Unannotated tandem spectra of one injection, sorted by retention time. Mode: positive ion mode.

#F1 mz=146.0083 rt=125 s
+ (up to 10%) | 130.0079,79.0223,117.0048,137.0031,122.9949,132.0034,106.9999,105.9801,118.9673,125.9929
++ (10 to 30%) | 114.9872,84.9602,134.9194,124.9908,122.0213,141.9777,143.0523,101.0023
+++ (over 30%) | 123.9911,116.0048,146.0066,125.0105

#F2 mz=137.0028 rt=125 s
+ (up to 10%) | 117.0023,97.9935,95.0094,118.0050,98.9565,126.0091,126.9622,115.9748,81.0162,98.0102,80.9458,98.9920,97.0463,109.0207,104.0141,101.0115
++ (10 to 30%) | 106.9998,123.9909,116.9684
+++ (over 30%) | 116.0053,125.0099,79.0213

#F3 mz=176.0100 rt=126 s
+ (up to 10%) | 106.9991,147.0063,117.0032,102.0050,173.0795,158.0047,137.9990,126.0083,119.0478,148.0047,97.9950,127.0104,128.9500,138.9960,140.0089,135.9450,150.0151
++ (10 to 30%) | 125.0101,137.0019
+++ (over 30%) | 101.0035,116.0052,146.0072

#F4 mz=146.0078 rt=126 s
+ (up to 10%) | 132.0070,101.0008,134.9218,117.0044,144.1040,122.0175,143.0519,97.9925,128.9499,126.0183,62.0191,104.0150,143.0477
++ (10 to 30%) | 114.9859,146.0096,84.9585,105.9794,130.0086,107.0009
+++ (over 30%) | 123.9915,116.0057,125.0103

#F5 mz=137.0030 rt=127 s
+ (up to 10%) | 97.9934,126.0084,118.0006,121.9710,123.9908,95.0101,118.0226,107.9974,98.9946,108.0152,120.0455,98.9562,109.0043,114.9707,115.9710,95.0860
++ (10 to 30%) | 116.9664,117.0036,106.9986
+++ (over 30%) | 116.0052,125.0110,79.0217

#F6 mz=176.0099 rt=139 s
+ (up to 10%) | 147.0051,106.9991,173.0796,158.0040,102.0059,117.0037,119.0479,137.9998,158.9598,97.9956,148.0049,126.0084,118.0005,132.0031,140.0120,107.9994,138.9993
++ (10 to 30%) | 125.0107,137.0010
+++ (over 30%) | 101.0034,116.0055,146.0072

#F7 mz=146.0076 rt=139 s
+ (up to 10%) | 79.0212,134.9196,125.9880,107.0008,143.0373,132.0017,146.0062,105.9818,107.0191
++ (10 to 30%) | 114.9861,84.9602,130.0123,124.9882,138.0169,118.0043,101.0017,104.0098,122.0175,117.0047
+++ (over 30%) | 123.9922,116.0051,125.0094

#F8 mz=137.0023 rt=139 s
+ (up to 10%) | 117.0021,95.0100,126.0079,97.9954,133.0677,118.0267,95.0861,127.0091,108.0026,110.0119,119.0153,118.0026,98.9555,80.9433,99.0059,93.0698
++ (10 to 30%) | 125.0103,109.0199,116.9681,106.9997
+++ (over 30%) | 116.0053,79.0219

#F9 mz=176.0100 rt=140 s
+ (up to 10%) | 147.0057,106.9999,117.0034,158.0045,97.9950,173.0773,119.0493,102.0056,126.0075,140.0109,128.9511,137.9978,118.0014,119.0164,150.0132,148.0047,135.9468
++ (10 to 30%) | 125.0105,137.0020
+++ (over 30%) | 101.0035,116.0051,146.0072

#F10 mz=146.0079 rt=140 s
+ (up to 10%) | 143.0331,79.0205,97.9691,84.9613,126.0068,117.0048,124.9925,97.9951,144.0776,122.0176,107.0001,104.0124,141.9777
++ (10 to 30%) | 125.0097,130.0072,146.0066,101.0031,134.9224,132.0028,114.9857
+++ (over 30%) | 123.9924,116.0055

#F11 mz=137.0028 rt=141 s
+ (up to 10%) | 95.0109,126.0070,98.9547,81.0185,123.9920,109.0182,118.0028,80.9448,133.0722,97.9934,118.9935,86.0032,121.9724,134.0635,135.0451,110.0124
++ (10 to 30%) | 116.9660,117.0031,107.0001
+++ (over 30%) | 116.0052,79.0215,125.0111

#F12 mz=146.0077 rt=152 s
+ (up to 10%) | 130.0083,127.0055,134.9231,138.0173,116.9701,137.0023
++ (10 to 30%) | 122.0185,124.9898,101.0012,114.9870,132.0038,106.9999,146.0081,118.0019,125.9963,117.0056,97.0079,99.0444
+++ (over 30%) | 123.9912,116.0056,125.0109,84.9597

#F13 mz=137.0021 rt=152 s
+ (up to 10%) | 97.9957,109.0193,118.0053,118.0255,121.9723,126.9615,126.0113,80.9450,104.0507,134.0600,98.9563,123.9981,114.9704,61.0388
++ (10 to 30%) | 133.0524,107.0000,116.9673,117.0048,95.0111
+++ (over 30%) | 116.0055,79.0219,125.0103

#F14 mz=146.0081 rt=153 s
+ (up to 10%) | 134.9198,105.9810,104.0071,128.9363,142.9750,133.9994
++ (10 to 30%) | 146.0081,101.0040,125.0114,130.0070,106.9992,124.9899,114.9860,122.9920,137.0016,79.0214,132.0034,84.9589,97.9697,113.9609
+++ (over 30%) | 123.9920,116.0054

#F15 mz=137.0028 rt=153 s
+ (up to 10%) | 116.9640,109.0208,118.0277,98.9563,114.9703,107.9962,121.9716,134.0586,80.9438,123.9905,117.9606,137.0043,98.9810,113.0216,118.0002
++ (10 to 30%) | 79.0218,133.0542,106.9989,117.0028,97.9947
+++ (over 30%) | 116.0056,125.0098

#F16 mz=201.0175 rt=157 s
++ (10 to 30%) | 84.9605,121.0689,127.0379,164.9879,201.0170,125.0618,178.9438,139.0796,186.9542,146.0029,174.9769,197.1229,146.9624,199.1174,169.0035
+++ (over 30%) | 162.9747,180.9833,176.9717,158.9606,179.0333,158.0033,128.9509

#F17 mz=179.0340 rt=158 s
+ (up to 10%) | 146.0076,116.0048,177.0734,161.0471,123.0451,133.0287,125.0115,137.0019,151.0385,141.9587,106.9995,102.9997,147.0057,159.9674,158.0043,102.0054,135.0447,162.9733,176.9695
++ (10 to 30%) | 101.0031
+++ (over 30%) | 179.0344,176.0710

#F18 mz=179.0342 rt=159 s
+ (up to 10%) | 146.0065,116.0048,177.0746,161.0474,123.0442,133.0285,125.0099,151.0389,106.9990,141.9583,137.0006,162.9730,147.0050,102.9984,135.0444,159.9687,119.0496,102.0066,176.9688
++ (10 to 30%) | 101.0030
+++ (over 30%) | 179.0344,176.0706

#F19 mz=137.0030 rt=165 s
+ (up to 10%) | 117.0041,109.0174,97.9954,95.0122,126.0104,80.9453,121.9722,117.9992,108.9944,98.9847,115.9689,98.9552,135.0523,133.0690,80.0268,91.0556
++ (10 to 30%) | 107.0010,116.9681,118.0240
+++ (over 30%) | 116.0051,79.0212,125.0106

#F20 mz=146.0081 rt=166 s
+ (up to 10%) | 107.0001,104.0096,137.0036,114.9858,141.9790,97.9959,105.9797,120.0255,86.0187
++ (10 to 30%) | 84.9626,125.0096,146.0096,134.9206,101.0030,79.0232,124.9909,97.9673,143.0354,122.0197,130.0083
+++ (over 30%) | 123.9916,116.0053

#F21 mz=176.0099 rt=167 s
+ (up to 10%) | 137.0014,119.0495,117.0039,147.0059,173.0772,97.9944,162.0499,102.0061,107.9967,116.9751,91.0540,151.0389,137.9995,158.9626,123.0452,133.0306
++ (10 to 30%) | 125.0106,106.9980,161.0477
+++ (over 30%) | 101.0032,116.0054,146.0072

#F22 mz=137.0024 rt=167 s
+ (up to 10%) | 123.9903,109.0179,126.0060,117.0073,97.9959,80.9452,95.0122,114.9869,117.9982,115.9677,98.9544,121.9709,107.9968,126.9608,86.0057,117.0218,118.0266
++ (10 to 30%) | 107.0007,116.9683
+++ (over 30%) | 116.0056,125.0110,79.0215

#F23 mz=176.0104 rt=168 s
+ (up to 10%) | 147.0046,106.9998,173.0779,117.0042,158.0038,119.0480,97.9940,161.0506,148.0030,102.0047,158.9620,126.0090,118.0030,137.9995,91.0544,140.0101,134.9575
++ (10 to 30%) | 125.0109,137.0020
+++ (over 30%) | 101.0035,116.0051,146.0075

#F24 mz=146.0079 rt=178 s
+ (up to 10%) | 84.9579,113.9641,105.0365,110.0176,122.9918,143.0340,137.0014,134.9209,105.9870
++ (10 to 30%) | 125.0095,146.0062,101.0044,124.9919,132.0033,114.9844,130.0077,104.0087,79.0214,122.0198,106.9993
+++ (over 30%) | 123.9912,116.0054

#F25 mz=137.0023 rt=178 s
+ (up to 10%) | 118.0028,97.9941,118.0238,95.0100,121.9713,123.9919,98.9553,120.0441,120.0045,98.9885,100.0132,113.9368,119.0122,108.0178,115.0127
++ (10 to 30%) | 79.0216,117.0031,116.9662,107.0002,109.0171
+++ (over 30%) | 116.0051,125.0098

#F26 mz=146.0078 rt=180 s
+ (up to 10%) | 122.0183,97.9929,113.9683,134.9192,79.0192,105.0318,107.0030,122.9946,142.0952,116.9686
++ (10 to 30%) | 124.9907,125.0105,130.0071,114.9834,132.0017,84.9600,146.0104,104.0079,128.9518,137.0000
+++ (over 30%) | 123.9921,116.0058

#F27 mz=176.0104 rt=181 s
+ (up to 10%) | 147.0057,106.9999,173.0790,102.0075,117.0052,127.0748,119.0484,158.9634,137.9993,158.0040,97.9949,116.9826,134.9572,161.0486,126.0070,140.0112,150.0118
++ (10 to 30%) | 125.0100,137.0022
+++ (over 30%) | 101.0034,146.0078,116.0054

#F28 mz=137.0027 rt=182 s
+ (up to 10%) | 117.0033,126.0102,97.9973,95.0100,81.0201,109.0172,121.9725,126.9622,123.9952,129.0097,118.0230,98.9561,91.0549,118.0011,119.0040,121.0234,132.0111
++ (10 to 30%) | 106.9996,116.9670
+++ (over 30%) | 116.0056,125.0109,79.0219

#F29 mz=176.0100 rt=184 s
+ (up to 10%) | 106.9992,147.0065,173.0798,119.0475,158.0025,117.0020,158.9594,161.0502,148.0047,137.9978,97.9967,134.9530,128.9497,102.0031,107.9957,138.9991
++ (10 to 30%) | 116.0052,146.0072,125.0103,137.0015
+++ (over 30%) | 101.0031

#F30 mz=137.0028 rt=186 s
+ (up to 10%) | 116.9651,97.9957,123.9935,126.9590,93.0695,95.0081,109.0212,126.0083,80.9448,135.0435,119.0011,121.0170,115.9736,107.0437,100.0146,98.9570,115.8949
++ (10 to 30%) | 117.0020,107.0000
+++ (over 30%) | 116.0052,79.0210,125.0109

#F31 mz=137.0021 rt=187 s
+ (up to 10%) | 117.0037,109.0199,80.9442,118.0244,123.9902,104.0169,95.0141,98.9575,126.9619,100.0136,133.0652,121.9705,107.9976,99.0054,120.0455,135.0652
++ (10 to 30%) | 107.0009,97.9947,116.9662
+++ (over 30%) | 116.0055,79.0214,125.0099

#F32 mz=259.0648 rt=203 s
+ (up to 10%) | 243.0249,196.9580,255.0183,134.9548,257.2484,209.0311,237.0095,182.0523,181.0886,218.9930,197.9732,257.1379,81.0165,80.0237,203.0312,219.9541,218.0435
++ (10 to 30%) | 181.0499,79.0222,178.9459,164.0421
+++ (over 30%) | 163.0393

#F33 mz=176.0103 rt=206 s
+ (up to 10%) | 137.0016,106.9989,173.0792,119.0492,147.0055,158.0027,155.0698,117.0040,163.0404,158.9606,97.9932,102.0035,140.0113,137.9997,91.0562,150.0075,86.1028,137.0567
++ (10 to 30%) | 146.0074,116.0060,125.0111
+++ (over 30%) | 101.0031

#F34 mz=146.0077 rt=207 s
+ (up to 10%) | 122.0163,136.9503,113.9657,130.9701,104.0063,119.0188,123.0032,116.9094,104.0182,118.9611,143.9985
++ (10 to 30%) | 116.0044,101.0023,132.0049,125.0087,130.0059,143.0352,114.9855,146.0078,124.9913
+++ (over 30%) | 123.9913,84.9597

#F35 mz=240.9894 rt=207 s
+ (up to 10%) | 223.0590,163.9786,166.9946,147.0460,185.0063,181.9836,176.9717,209.0428,236.9771,182.9819,79.0208,179.0670,238.1056,71.0868,219.0948
++ (10 to 30%) | 191.0355,198.9936,163.0394,84.9609
+++ (over 30%) | 162.9744,180.9841,221.0450

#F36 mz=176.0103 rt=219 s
+ (up to 10%) | 137.0020,159.0457,106.9991,119.0488,102.0059,117.0025,173.0769,147.0034,158.0026,134.9567,137.9982,158.9605,174.0849,79.0219,163.0383,148.0062,139.0002,83.0864
++ (10 to 30%) | 146.0069,116.0050,125.0100
+++ (over 30%) | 101.0034

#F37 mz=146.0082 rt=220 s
+ (up to 10%) | 113.9623,125.9935,114.9849,134.9217,143.0359,78.9986,141.9801,79.0205,118.9392,97.9911,99.0476
++ (10 to 30%) | 146.0074,125.0106,101.0026,84.9601,122.0205,105.0361,130.9695
+++ (over 30%) | 123.9913,116.0049,119.0485,130.0095

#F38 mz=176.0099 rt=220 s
+ (up to 10%) | 125.0100,173.0778,147.0070,102.0065,137.0009,119.0493,106.9987,117.0052,132.0050,159.0467,158.0035,156.0105,163.0395,97.9955,138.0021,128.9513,134.9552,126.0060,150.0129
++ (10 to 30%) | 116.0055,146.0074
+++ (over 30%) | 101.0033

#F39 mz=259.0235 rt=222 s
+ (up to 10%) | 196.9560,259.0213,134.9586,179.0664,207.0068,257.1353,186.0116,219.0640,243.0173,177.0000,165.0199,121.0280,180.9496,257.2459,121.0993,79.0236,181.0831,197.9678,180.0727
++ (10 to 30%) | 242.0149,178.9462
+++ (over 30%) | 241.0110

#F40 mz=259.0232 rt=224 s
+ (up to 10%) | 257.2459,134.9546,259.0210,177.0046,202.9709,219.0670,236.0012,179.9617,179.9529,97.1045,101.9456,257.1376,152.9677,179.0703,180.9431,215.9902,180.1040,243.0185
++ (10 to 30%) | 242.0147,196.9549
+++ (over 30%) | 241.0101,178.9469

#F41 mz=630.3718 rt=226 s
+ (up to 10%) | 183.1497,409.2810,177.0551,326.2349,212.1456,391.0995,241.0160,70.0670,87.1020,184.1550,307.1474,142.0877,114.0569,296.1988
++ (10 to 30%) | 325.2309,86.0972,211.1451
+++ (over 30%) | 324.2284

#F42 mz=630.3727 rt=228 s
+ (up to 10%) | 409.2814,177.0562,391.0991,326.2277,241.0119,212.1499,184.1517,243.0289,307.1468,392.1018,421.2418,259.0224
++ (10 to 30%) | 325.2311,86.0969,211.1452,183.1496
+++ (over 30%) | 324.2281

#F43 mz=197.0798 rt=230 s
++ (10 to 30%) | 153.0938,128.9536,195.1177,135.0489,158.0043,154.9648,166.0507,139.0731,185.0075,137.0239,155.9720,179.1110,118.0860,150.9482,194.9917,123.0439,155.0742
+++ (over 30%) | 194.1181,197.0767,165.0927,181.0849,158.9614

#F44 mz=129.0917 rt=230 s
+ (up to 10%) | 108.0030,125.0142,85.0302,108.0152,111.0213,108.0486,106.0158,72.9365,112.9545,125.0929,118.9682,109.0279,125.0473
++ (10 to 30%) | 117.0054,113.9643,116.0064,84.9593,86.0977,120.0301,106.0003,79.0204
+++ (over 30%) | 127.0388

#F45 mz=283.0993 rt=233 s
+ (up to 10%) | 149.0228,193.0699,229.0515,147.0826,167.1059,134.9790,281.0549,267.0568,239.0556,166.0936,221.0485,185.0641,207.0868,121.0669,223.0744,84.9598
++ (10 to 30%) | 159.0407,101.0035,184.0650,206.0898
+++ (over 30%) | 205.0834,165.0911

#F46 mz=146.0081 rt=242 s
++ (10 to 30%) | 114.9860,101.0033,137.0023,105.0344,125.0146,99.0440,142.0818,97.9672,98.0095,106.9896,118.9694,107.0485,146.0079,118.0265,138.0235,129.0354,97.9939
+++ (over 30%) | 123.9915,116.0045,84.9593,122.0176,104.0088

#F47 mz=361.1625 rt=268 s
++ (10 to 30%) | 257.1164,163.0387,285.1090,167.0693,317.1407,315.0182,361.1642,111.0416,137.0616,225.0106,280.1057,315.1253,359.2047,283.0992,302.1222,343.1490,215.0903,98.9740
+++ (over 30%) | 99.0434,181.0872,189.0913,163.0775

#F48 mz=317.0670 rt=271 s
+ (up to 10%) | 163.9789,257.0194,251.0690,269.0795,84.9599,242.9886,252.0680,177.0592,224.0897,297.0737,219.0199,258.9989
++ (10 to 30%) | 317.0647,240.9880,303.0498,198.9964,149.0612
+++ (over 30%) | 313.1609,162.9745,315.1703,180.9846,314.1617

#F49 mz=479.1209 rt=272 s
+ (up to 10%) | 318.0719,235.1459,406.1131,136.0775,402.1098,145.0523,178.0594,365.1189,314.0846,439.0919,145.0293,135.1144,163.0375,401.1605,457.0986,321.1197,382.1492,293.1188
+++ (over 30%) | 405.1150,177.0545,153.1268,317.0640

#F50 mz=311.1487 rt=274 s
+ (up to 10%) | 249.0580,161.0587,205.0656,224.0799,234.0636,181.0637,159.0443,221.0795,271.0894,304.0376
++ (10 to 30%) | 270.0844,252.0739,160.0517,233.0603,296.0636,303.0497,277.0499
+++ (over 30%) | 251.0708,269.0812,295.0605,311.1468,223.0759

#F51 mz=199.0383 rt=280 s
+ (up to 10%) | 158.9579,135.9458,154.9660,158.0018,176.0505,195.1177,195.0938,178.0583,109.0995,196.1311,179.0629,111.0827,106.9994
++ (10 to 30%) | 177.0561,197.1147,165.0226,128.9499,163.9998,176.9737,174.0143
+++ (over 30%) | 199.0369,173.0083

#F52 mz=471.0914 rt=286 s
+ (up to 10%) | 135.0833,121.0462,467.2348,185.0409,337.0998,467.1465,279.0996,309.0321,356.0587,283.0870,266.0399,451.1898,469.1351,115.1192,310.0403,109.0314,197.0838,141.0978,306.1169,279.0080
++ (10 to 30%) | 147.0435
+++ (over 30%) | 471.0868

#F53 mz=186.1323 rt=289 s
+ (up to 10%) | 131.9720,79.0235,165.0572,114.9609,166.9884,145.9320
++ (10 to 30%) | 72.9379,113.9639,97.9691,146.1056,186.1284,144.9879,183.0683,116.9535,99.0640,164.1189,184.1308
+++ (over 30%) | 163.1147,141.9586,145.1047,127.0937,159.9701

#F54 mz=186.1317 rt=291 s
+ (up to 10%) | 128.0993,123.9932,131.9723,130.9681,145.9848,161.0998,99.0623,147.1010,90.9498
++ (10 to 30%) | 144.9866,113.9636,146.1088,75.0269,79.0241,186.1301,181.1213,97.9705
+++ (over 30%) | 163.1152,141.9587,145.1049,159.9699,127.0956

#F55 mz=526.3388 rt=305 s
+ (up to 10%) | 148.0508,450.1123,521.0607,163.0815,163.0379,503.0530,391.2245,198.1839,181.0483,366.9945,487.0584,377.0195,80.9494,485.1013,277.0855,419.0521,313.2059,451.2117
++ (10 to 30%) | 147.0422,449.1019,287.0547
+++ (over 30%) | 526.3368

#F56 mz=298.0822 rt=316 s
+ (up to 10%) | 257.2475,235.0601,218.0493,102.0053,102.9981,84.9593,162.9780,147.0425,221.0710,134.9757,295.2016,223.1351,79.0203,222.1081,223.9503,219.0165,236.9814
++ (10 to 30%) | 220.0685,163.0396,223.0938
+++ (over 30%) | 101.0037,217.0479

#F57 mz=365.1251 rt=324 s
+ (up to 10%) | 277.0336,221.0765,155.0727,231.0689,284.9932,181.0880,194.9985,239.0887,287.0987,247.0939,233.0875
++ (10 to 30%) | 313.0550,166.0591,245.0782,289.0830,113.0614,314.0627,177.0544,129.0548,152.9868
+++ (over 30%) | 165.0556,197.0804

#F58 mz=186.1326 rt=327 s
+ (up to 10%) | 184.1093,113.9635,83.0848,169.0850,181.1251,183.1012,97.9682,72.9376,144.9864
++ (10 to 30%) | 161.0984,75.0270,159.9672,143.0870,186.1311,164.1157,61.0112,146.1059,79.0226
+++ (over 30%) | 163.1151,145.1046,141.9592,127.0927

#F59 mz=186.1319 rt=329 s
+ (up to 10%) | 146.1067,186.1322,113.9629,97.9677,128.0975,184.1113,181.1262,161.1005,61.0110,93.0365,77.0049,99.0620,75.0267,79.0215
++ (10 to 30%) | 183.1015,143.0872,159.9698,164.1187
+++ (over 30%) | 163.1149,145.1043,127.0938,141.9585

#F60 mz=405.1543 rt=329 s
+ (up to 10%) | 388.1104,370.0994,253.0886,341.0992,299.0913,271.0966,209.0829,325.1068,329.0935,357.1327,323.0918,283.0973,343.1175,297.1115,255.1011,389.1190,372.0904,227.0705
++ (10 to 30%) | 328.0890
+++ (over 30%) | 327.0869,387.1076,369.0957

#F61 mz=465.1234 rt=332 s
+ (up to 10%) | 301.0692,370.1046,286.1278,431.0769,389.1110,341.0946,276.1252,343.1222,268.1154,79.0235,253.0874,388.1172,271.0993,302.1131,329.0928,153.1043
++ (10 to 30%) | 302.1374,328.0907,151.0397
+++ (over 30%) | 327.0865,369.0970,387.1047

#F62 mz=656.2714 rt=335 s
+ (up to 10%) | 276.1204,405.1421,219.0602,217.0474
++ (10 to 30%) | 404.1392,218.0553
+++ (over 30%) | 403.1364

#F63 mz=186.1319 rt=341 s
+ (up to 10%) | 97.9698,113.9635,99.0626,146.1062,89.0423,72.9375,84.9594,61.0104,128.0968,144.9882,130.9661,161.0993,75.0260
++ (10 to 30%) | 159.9699,164.1175,186.1305,181.1258,143.0870
+++ (over 30%) | 163.1149,145.1047,127.0950,141.9591

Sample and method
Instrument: Maxis II HD Bruker q-TOF
Method: filtering window 8 Da
Material: NIH natural products library plate 15
Data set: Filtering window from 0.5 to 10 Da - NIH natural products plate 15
